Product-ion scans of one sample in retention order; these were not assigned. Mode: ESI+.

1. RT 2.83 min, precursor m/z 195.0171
(132.0048) 54.3 | (134.0948) 60.0 | (135.0399) 100.0 | (144.9661) 71.5 | (149.0203) 65.7 | (151.0970) 65.7 | (165.9829) 45.7 | (166.0166) 80.0 | (170.9745) 71.5 | (177.0563) 31.4 | (183.0071) 85.8 | (189.0017) 68.6 | (191.0121) 57.2

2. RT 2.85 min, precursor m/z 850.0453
(112.0852) 7.3 | (140.0656) 7.3 | (287.9991) 8.7 | (333.9785) 9.5 | (360.9639) 7.6 | (365.9896) 8.2 | (401.9835) 9.8 | (438.9336) 6.8 | (449.8564) 6.8 | (452.9465) 6.0 | (476.1288) 6.8 | (501.9096) 7.1 | (516.7762) 6.5 | (543.9615) 7.3 | (544.9591) 6.2 | (575.7588) 6.5 | (582.5390) 6.5 | (594.9425) 6.8 | (608.3486) 6.5 | (615.8452) 8.2 | (644.8291) 8.7 | (675.9930) 7.9 | (677.8777) 6.2 | (685.5781) 13.0 | (696.8398) 8.2 | (808.0071) 100.0 | (808.9894) 17.9 | (850.0524) 40.8

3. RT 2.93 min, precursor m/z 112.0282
(75.0432) 5.0 | (84.0197) 19.0 | (88.0225) 6.3 | (89.0260) 9.2 | (92.8987) 5.2 | (93.0198) 12.3 | (97.0097) 14.6 | (99.0208) 6.3 | (100.0079) 6.7 | (109.0380) 9.6 | (110.0161) 6.9 | (112.0296) 100.0

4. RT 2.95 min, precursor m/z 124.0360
(80.0482) 44.9 | (112.0291) 53.1 | (124.0332) 100.0

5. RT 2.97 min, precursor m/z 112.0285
(84.0188) 10.4 | (86.9757) 8.4 | (88.0253) 11.0 | (93.0221) 37.1 | (98.9767) 5.7 | (99.0153) 19.1 | (100.0301) 6.7 | (106.0259) 4.7 | (112.0276) 100.0

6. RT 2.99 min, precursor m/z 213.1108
(125.9559) 5.1 | (125.9855) 18.2 | (143.9942) 17.5 | (149.9420) 12.4 | (154.8215) 8.6 | (162.0066) 7.6 | (168.9536) 5.4 | (176.9795) 11.1 | (180.0183) 8.6 | (182.0221) 13.1 | (188.9913) 8.9 | (190.0023) 24.2 | (190.9776) 4.5 | (195.1042) 7.6 | (213.1109) 100.0

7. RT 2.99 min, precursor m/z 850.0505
(115.0379) 9.3 | (175.9873) 7.2 | (258.9655) 8.4 | (299.9344) 6.4 | (341.9402) 7.5 | (388.3834) 8.1 | (389.8633) 9.0 | (401.9609) 6.4 | (402.9278) 8.1 | (418.2646) 7.2 | (432.9287) 7.0 | (465.9447) 8.4 | (519.8364) 11.3 | (539.8102) 7.2 | (541.9824) 9.3 | (563.9698) 6.7 | (594.0422) 10.1 | (635.9861) 7.8 | (677.1437) 8.4 | (692.4838) 6.7 | (721.9771) 7.0 | (728.3652) 8.7 | (740.7584) 7.5 | (747.0683) 6.7 | (790.4615) 7.5 | (807.9998) 100.0 | (809.0546) 9.9 | (850.0454) 64.4

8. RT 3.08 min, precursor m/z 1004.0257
(86.9078) 8.9 | (211.1053) 6.8 | (302.8819) 13.6 | (397.9042) 8.9 | (403.4176) 13.9 | (454.3488) 8.9 | (473.5786) 8.6 | (544.8246) 6.1 | (644.0015) 14.6 | (654.7952) 6.8 | (744.9636) 8.2 | (765.1641) 7.1 | (766.9399) 7.9 | (789.7117) 6.1 | (807.9354) 7.5 | (810.0798) 7.9 | (821.8245) 6.8 | (840.6958) 6.4 | (851.2057) 6.4 | (854.6553) 7.1 | (860.7566) 7.5 | (902.3284) 7.1 | (926.8793) 6.4 | (943.9931) 100.0 | (944.9794) 9.6 | (945.0107) 15.0 | (962.5013) 7.5 | (968.3686) 6.8

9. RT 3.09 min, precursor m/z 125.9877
(84.9585) 100.0 | (101.9902) 5.4 | (102.9633) 7.2 | (102.9710) 9.8 | (115.0285) 18.8 | (116.8545) 4.7 | (116.9427) 5.8 | (120.9810) 10.9 | (125.9903) 9.8

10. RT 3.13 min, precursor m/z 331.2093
(131.0028) 9.8 | (137.0059) 10.5 | (146.9068) 9.1 | (149.0646) 4.5 | (244.1629) 7.0 | (244.7416) 7.3 | (248.9510) 11.2 | (259.9652) 7.7 | (263.0777) 12.9 | (277.0104) 11.2 | (280.9125) 7.7 | (283.0957) 15.0 | (286.9280) 7.0 | (301.1191) 6.3 | (302.9807) 3.8 | (303.0184) 9.1 | (307.9853) 5.6 | (309.9028) 7.0 | (309.9689) 4.2 | (315.1100) 7.7 | (329.1755) 11.2 | (329.2008) 15.0 | (331.2103) 100.0

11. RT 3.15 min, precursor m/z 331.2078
(123.0212) 5.3 | (140.0395) 6.6 | (148.9420) 2.3 | (149.0576) 10.9 | (150.9908) 6.0 | (185.1626) 7.3 | (198.9047) 8.1 | (238.9968) 4.1 | (248.0078) 4.9 | (248.9051) 3.6 | (256.8867) 3.2 | (260.9515) 2.8 | (266.0505) 3.4 | (274.9951) 8.3 | (278.8479) 3.0 | (278.9238) 3.8 | (281.8494) 3.8 | (283.9320) 2.3 | (289.0992) 3.9 | (292.0218) 4.5 | (300.9736) 4.1 | (306.0156) 6.0 | (308.9341) 4.3 | (314.0820) 5.3 | (315.1227) 6.0 | (329.1957) 16.4 | (329.2271) 4.7 | (331.2089) 100.0

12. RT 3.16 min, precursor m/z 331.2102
(115.0362) 7.4 | (149.0605) 13.0 | (150.0630) 6.2 | (153.9694) 7.4 | (157.0110) 10.6 | (190.9034) 8.6 | (213.9351) 13.9 | (219.2126) 6.5 | (225.8673) 8.0 | (227.9150) 6.5 | (241.0014) 9.4 | (255.0766) 6.2 | (256.0321) 9.7 | (258.0045) 7.4 | (260.9524) 7.1 | (266.9943) 6.5 | (276.2645) 7.4 | (277.0217) 8.0 | (279.1064) 7.1 | (286.9474) 6.2 | (294.9989) 6.2 | (312.9402) 7.4 | (328.7705) 4.7 | (329.1935) 47.8 | (331.2090) 100.0

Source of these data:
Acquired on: maXis
Sample: run type: blank
Title: CalTech murine model autism study
